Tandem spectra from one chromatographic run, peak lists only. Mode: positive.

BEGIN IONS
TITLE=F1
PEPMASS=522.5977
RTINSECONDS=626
190.902 13
270.317 5
381.330 7
520.580 12
522.594 100
END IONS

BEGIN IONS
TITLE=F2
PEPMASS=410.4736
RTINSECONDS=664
410.400 4
410.473 100
END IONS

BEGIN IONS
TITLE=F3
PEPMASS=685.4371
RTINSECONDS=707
683.431 3
685.434 100
END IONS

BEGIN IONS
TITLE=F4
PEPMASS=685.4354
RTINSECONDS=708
685.436 100
END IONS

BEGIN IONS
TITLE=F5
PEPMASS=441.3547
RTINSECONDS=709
135.003 6
441.356 100
END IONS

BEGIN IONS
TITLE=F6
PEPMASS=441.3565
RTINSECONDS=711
135.003 10
441.355 100
END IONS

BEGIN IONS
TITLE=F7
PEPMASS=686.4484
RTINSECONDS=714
525.841 4
649.417 6
683.439 5
686.450 100
END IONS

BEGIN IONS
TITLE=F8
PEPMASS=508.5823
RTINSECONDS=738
135.003 9
505.339 5
506.558 5
508.580 100
END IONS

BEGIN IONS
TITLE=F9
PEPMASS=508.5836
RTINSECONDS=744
135.003 15
508.584 100
END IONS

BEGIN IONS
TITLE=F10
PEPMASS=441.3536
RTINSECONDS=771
135.002 5
438.502 11
439.495 6
441.358 100
END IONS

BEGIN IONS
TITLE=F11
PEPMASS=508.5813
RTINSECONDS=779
135.001 17
508.580 100
END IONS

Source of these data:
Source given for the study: food fermentation metagenome
Instrument: maXis
Run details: extract: ethanol; food item: havarti cheese; method: C18 RP-UHPLC, positive mode, maXis Impact; material: havarti cheese
Dataset: GFOP - Food - Plate6 chocolate tea egg
